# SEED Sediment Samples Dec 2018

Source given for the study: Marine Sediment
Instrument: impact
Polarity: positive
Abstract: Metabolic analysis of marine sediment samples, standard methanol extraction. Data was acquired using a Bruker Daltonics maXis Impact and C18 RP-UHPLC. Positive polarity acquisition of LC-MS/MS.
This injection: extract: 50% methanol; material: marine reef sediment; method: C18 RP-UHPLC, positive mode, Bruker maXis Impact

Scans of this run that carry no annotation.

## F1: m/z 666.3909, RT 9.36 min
strong (>30%): 632.400 632.900 664.432
medium (5-30%): 200.947 633.404 226.947 633.905 663.416 311.290 359.021 90.974
weak (<5%): 199.166 355.060 227.195 336.921 610.374 394.883 646.060 158.957 346.782 225.039 645.407 598.028 216.922 396.874 312.288

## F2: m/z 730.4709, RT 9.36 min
strong (>30%): 730.469
medium (5-30%): 610.886 610.383 388.843 200.949 252.870 698.431 320.855 727.447 727.955 456.827 226.946
weak (<5%): 698.936 728.471 611.880 686.426 264.922 541.103 699.443 90.973 678.712

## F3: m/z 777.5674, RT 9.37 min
strong (>30%): 775.539 774.496 777.564 775.000
medium (5-30%): 200.949 226.946 610.386 610.895 336.920 775.995
weak (<5%): 158.960 368.877 707.150 611.394 174.949 232.909 709.161 216.924 378.911 467.094 310.922 708.453 320.861 708.148 285.032 436.867 541.114 729.162

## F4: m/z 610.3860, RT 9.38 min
strong (>30%): 610.385
weak (<5%): 200.948 227.197

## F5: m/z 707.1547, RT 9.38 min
strong (>30%): 707.155
medium (5-30%): 200.948 676.420 610.383 226.948 676.928
weak (<5%): 158.960 310.925 704.100 704.442 588.375 705.433 174.949 610.889 90.975 232.906 378.904 216.919 368.886 310.825 336.922

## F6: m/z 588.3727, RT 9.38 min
strong (>30%): 588.373
weak (<5%): 227.196

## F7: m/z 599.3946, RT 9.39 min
strong (>30%): 200.948 227.196
medium (5-30%): 158.960 226.949 190.919 597.371 192.917 228.196 596.596 597.699 599.396 596.349 312.318 566.357 347.784

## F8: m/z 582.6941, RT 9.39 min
strong (>30%): 227.196 582.692
medium (5-30%): 252.871 228.201 541.355
weak (<5%): 242.840 388.845 95.084 377.208 320.862 174.948 184.888 200.952 558.004 183.170

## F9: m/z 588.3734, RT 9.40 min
strong (>30%): 588.373
weak (<5%): 227.197

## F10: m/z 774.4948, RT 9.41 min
strong (>30%): 774.497
medium (5-30%): 625.372 625.873 226.946 626.375
weak (<5%): 200.947 158.959 588.375 307.261 362.921 336.917 216.920 588.882 626.873 362.850 310.921 771.490 294.931 771.998 232.908 430.896 436.867 320.860 174.957 368.876 378.907 770.516 378.817

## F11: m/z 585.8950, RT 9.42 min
strong (>30%): 227.196
medium (5-30%): 200.946 228.200 184.883 216.919 252.870 583.388 488.291 158.963 190.920
weak (<5%): 310.826 244.838 80.945 226.946

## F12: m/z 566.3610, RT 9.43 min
strong (>30%): 566.360
weak (<5%): 227.197

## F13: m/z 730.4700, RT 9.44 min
strong (>30%): 730.469
medium (5-30%): 581.346 581.848
weak (<5%): 582.352 320.860 158.959 226.947 566.356 388.846 307.256 582.858 200.947 252.870 566.859

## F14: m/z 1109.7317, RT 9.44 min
strong (>30%): 1109.733
weak (<5%): 226.948 227.197 430.905

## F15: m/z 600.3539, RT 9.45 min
strong (>30%): 566.359 566.861 597.422
medium (5-30%): 200.947 567.361 598.427 158.960 567.866 226.946
weak (<5%): 190.922 216.913 80.946 192.918 328.893

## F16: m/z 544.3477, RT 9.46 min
strong (>30%): 544.347
weak (<5%): 227.197

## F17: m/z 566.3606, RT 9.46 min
strong (>30%): 566.360
medium (5-30%): 226.947
weak (<5%): 158.960 90.975 227.194 184.881 282.276 226.873 564.595

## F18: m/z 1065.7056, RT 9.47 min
strong (>30%): 1065.707
weak (<5%): 227.196

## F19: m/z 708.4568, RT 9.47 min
strong (>30%): 708.457
medium (5-30%): 559.334 200.949 559.836
weak (<5%): 560.341 544.345 706.448 174.950 497.339 226.948 453.307 544.848 158.962 310.829 541.358 336.917 705.451 310.916 216.918 542.369 368.875

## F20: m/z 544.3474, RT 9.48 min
strong (>30%): 544.346
weak (<5%): 200.947 227.195 216.918

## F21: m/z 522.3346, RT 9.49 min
strong (>30%): 522.334
weak (<5%): 227.195 252.873 184.884

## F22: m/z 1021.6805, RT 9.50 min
strong (>30%): 1021.681

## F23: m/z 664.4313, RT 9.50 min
strong (>30%): 664.429
medium (5-30%): 515.306 226.946 515.809 200.948 516.316
weak (<5%): 252.874 158.959 184.886 394.882 90.973 321.853 522.332 190.917 662.445 311.289 326.893 320.857 321.226

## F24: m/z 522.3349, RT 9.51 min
strong (>30%): 522.335
weak (<5%): 184.884 252.870 227.194 90.974

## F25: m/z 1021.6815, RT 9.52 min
strong (>30%): 1021.682

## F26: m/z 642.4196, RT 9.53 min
strong (>30%): 642.417 640.433
medium (5-30%): 200.946 226.947 158.960 493.293
weak (<5%): 500.324 497.332 541.361 639.391 310.829 611.395 585.386 493.806 184.885 174.951 252.871 311.284

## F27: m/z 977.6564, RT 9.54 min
strong (>30%): 977.656

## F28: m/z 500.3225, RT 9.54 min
strong (>30%): 500.324
medium (5-30%): 158.961 90.975 226.946 184.885 252.872
weak (<5%): 227.198 320.857

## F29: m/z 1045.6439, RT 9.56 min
strong (>30%): 977.656 978.661
medium (5-30%): 979.657 226.945 1042.723 362.919
weak (<5%): 933.623 980.663 1041.733 640.830 934.630 158.959 200.941 430.903

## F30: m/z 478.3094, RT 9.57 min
strong (>30%): 478.306 216.918 184.884
medium (5-30%): 80.945 227.196 90.976 158.961 476.313
